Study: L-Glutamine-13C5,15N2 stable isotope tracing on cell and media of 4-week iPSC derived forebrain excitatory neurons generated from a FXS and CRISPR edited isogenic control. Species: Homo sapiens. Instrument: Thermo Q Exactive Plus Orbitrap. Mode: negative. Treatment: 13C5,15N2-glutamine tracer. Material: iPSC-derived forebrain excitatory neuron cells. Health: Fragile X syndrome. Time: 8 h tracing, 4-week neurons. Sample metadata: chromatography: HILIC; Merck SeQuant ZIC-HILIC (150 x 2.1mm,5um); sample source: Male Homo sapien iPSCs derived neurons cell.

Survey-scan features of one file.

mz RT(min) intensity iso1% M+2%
93.033 6.72 6.3e5 - -
391.155 6.72 5.8e5 18 3
383.123 6.73 5.6e6 20 3
354.032 6.73 3.4e6 13 6
399.097 6.73 6.5e5 21 7
106.980 6.77 5.8e5 - -
131.035 6.77 5.7e5 - -
253.086 6.79 2.3e6 8 5
202.048 6.82 9.4e5 10 -
135.044 6.82 7.7e5 - -
94.979 6.87 6.0e6 - -
76.969 6.94 9.3e5 - -
94.979 7.01 6.1e6 - -
254.105 7.03 5.9e5 4 -
164.038 7.06 1.2e6 - -
131.035 7.06 5.4e5 - -
237.091 7.08 1.8e7 9 4
497.173 7.08 7.9e5 - -
411.057 7.08 6.2e5 - -
76.969 7.11 8.4e5 - -
164.038 7.13 2.9e6 - -
80.915 7.15 5.3e5 - -
106.040 7.18 5.0e6 6 2
107.035 7.18 1.8e6 6 -
83.024 7.18 1.3e6 - -
145.051 7.18 9.6e5 - -
148.051 7.18 5.3e5 - -
132.056 7.20 1.0e6 9 -
323.079 7.20 8.0e5 11 -
293.049 7.20 6.2e5 9 -
279.053 7.25 5.2e6 9 2
278.057 7.25 1.4e6 - -
309.064 7.25 6.8e5 10 1
135.029 7.27 8.3e7 5 -
165.040 7.27 1.0e7 6 1
75.007 7.27 1.6e6 - -
94.924 7.27 7.5e5 - -
253.086 7.30 2.1e6 8 5
160.841 7.30 1.0e6 - -
162.838 7.30 1.0e6 - -
98.966 7.30 8.9e5 - -
239.004 7.32 2.8e6 1 3
311.045 7.32 1.2e6 10 38
316.981 7.32 1.1e6 - -
238.007 7.32 6.5e5 - -
208.934 7.35 4.3e6 - -
326.092 7.35 2.5e6 14 4
210.931 7.35 1.8e6 - -
330.919 7.35 7.4e5 21 46
128.891 7.37 2.2e6 12 107
92.927 7.37 2.0e6 - -
232.925 7.37 1.7e6 - -
94.924 7.37 1.4e6 - -
107.035 7.37 1.0e6 - -
132.885 7.37 9.1e5 8 19
312.909 7.37 8.8e5 25 44
198.954 7.37 7.5e5 - -
172.957 7.37 6.4e5 - -
286.912 7.37 1.7e6 - -
288.909 7.37 7.5e5 - -
258.921 7.37 5.6e5 - -
284.049 7.37 5.5e5 - -
280.104 7.39 2.0e7 11 2
190.071 7.39 4.6e6 7 -
118.050 7.39 4.1e6 4 -
96.969 7.39 2.8e6 - -
207.068 7.39 7.7e5 - -
316.081 7.39 6.1e5 11 37
285.046 7.40 2.4e6 3 3
129.018 7.42 2.1e7 6 1
217.048 7.42 1.3e7 6 35
181.071 7.42 2.7e6 8 -
85.028 7.42 2.1e6 - -
98.966 7.42 1.0e6 - -
318.096 7.42 2.7e6 12 33
191.019 7.44 6.2e6 7 1
147.029 7.44 5.3e5 - -
381.085 7.45 5.7e5 - -
142.050 7.47 9.1e5 - -
128.034 7.47 7.2e5 6 -
197.807 7.49 8.9e5 - -
195.810 7.49 6.7e5 - -
106.040 7.51 4.1e6 6 -
107.035 7.51 1.7e6 - -
109.040 7.51 1.2e6 - -
132.056 7.51 9.3e5 - -
145.051 7.51 8.8e5 - -
91.029 7.51 7.0e5 - -
369.121 7.51 6.9e5 12 -
379.069 7.52 9.8e5 15 3
116.071 7.54 3.7e6 - -
143.034 7.54 9.3e5 - -
75.007 7.54 7.4e5 - -
319.007 7.54 6.3e5 14 38
89.023 7.56 4.8e6 - -
218.033 7.56 1.7e6 - -
293.011 7.56 9.7e5 5 34
71.012 7.58 4.6e6 - -
215.032 7.61 6.9e7 7 34
162.048 7.61 6.4e5 - -
215.022 7.66 5.1e5 - -
71.012 7.68 9.1e6 - -
87.007 7.68 2.2e6 3 -
76.969 7.68 8.8e5 - -
172.035 7.68 6.0e5 - -
355.118 7.68 6.0e6 12 4
75.007 7.70 1.1e6 - -
73.028 7.70 8.0e5 - -
116.071 7.73 3.9e6 - -
85.028 7.73 3.9e6 - -
143.034 7.73 3.4e6 - -
74.023 7.73 3.3e6 - -
160.061 7.73 8.4e5 - -
72.008 7.73 5.9e5 - -
118.050 7.75 6.9e7 4 1
193.065 7.75 3.4e7 6 5
89.023 7.75 1.2e7 - -
101.023 7.75 9.4e6 - -
94.979 7.75 6.7e6 - -
129.018 7.75 1.3e6 - -
83.012 7.75 9.6e5 - -
106.040 7.75 8.9e5 - -
298.115 7.76 2.6e7 11 2
373.129 7.76 1.8e6 14 -
165.040 7.77 3.5e7 5 1
211.075 7.77 3.1e6 5 5
306.100 7.77 1.1e6 10 -
134.061 7.77 6.9e5 - -
353.090 7.78 4.8e6 12 3
352.094 7.78 1.1e6 - -
237.124 7.82 6.0e5 - -
130.086 7.84 4.8e6 - -
502.175 7.84 2.4e6 17 4
155.065 7.84 1.8e6 - -
95.013 7.84 1.1e6 - -
501.179 7.84 6.2e5 - -
246.076 7.84 5.5e5 - -
314.126 7.85 5.1e7 7 2
224.094 7.85 1.1e7 4 1
313.122 7.85 1.1e6 - -
71.012 7.87 1.1e7 - -
87.007 7.87 2.1e6 - -
283.030 7.87 1.1e6 - -
311.169 7.87 1.0e6 - -
313.129 7.87 8.2e5 - -
282.065 7.89 1.4e6 9 6
295.043 7.89 1.2e6 9 -
89.023 7.92 1.6e7 - -
85.028 7.94 6.9e6 - -
220.101 7.94 4.6e6 - -
334.126 7.94 1.8e6 12 -
88.039 7.94 1.0e6 - -
110.071 7.94 8.1e5 - -
155.058 7.94 5.9e5 - -
401.076 7.94 1.3e6 - -
367.125 7.94 5.2e5 - -
154.061 7.96 5.7e7 7 -
359.120 7.96 3.4e6 11 -
134.061 7.96 1.9e6 - -
83.012 7.96 1.6e6 8 5
160.081 7.96 1.2e6 - -
73.028 7.96 1.0e6 - -
93.045 7.96 1.0e6 - -
72.016 7.96 6.5e5 - -
90.026 7.96 5.9e5 - -
367.106 7.99 1.2e8 13 3
366.109 7.99 3.0e7 - -
113.023 7.99 2.8e7 6 1
179.055 7.99 2.1e7 7 1
161.045 7.99 1.9e7 7 1
101.023 7.99 1.3e7 5 -
547.170 7.99 1.1e7 21 7
143.034 7.99 5.4e6 7 -
119.034 7.99 4.8e6 5 -
87.007 7.99 3.5e6 - -
131.034 7.99 2.7e6 - -
72.992 7.99 1.5e6 - -
149.045 7.99 1.4e6 - -
325.185 7.99 1.0e6 - -
99.007 7.99 9.5e5 - -
225.061 7.99 6.7e5 - -
136.051 7.99 5.3e5 - -
546.173 7.99 2.8e6 - -
316.115 7.99 9.7e5 15 -
221.104 7.99 5.6e5 - -
194.083 8.01 2.6e6 - -
125.023 8.01 1.7e6 - -
154.076 8.01 5.3e5 - -
237.091 8.01 1.4e7 9 4
417.155 8.01 8.3e5 - -
195.050 8.03 1.9e7 7 1
145.061 8.03 2.2e6 - -
76.969 8.03 1.2e6 - -
106.040 8.03 1.1e6 - -
97.028 8.03 8.7e5 - -
281.027 8.04 2.7e6 - -
445.083 8.04 8.0e5 23 -
152.057 8.06 7.3e5 - -
152.084 8.06 6.0e5 - -
332.136 8.08 3.0e7 7 2
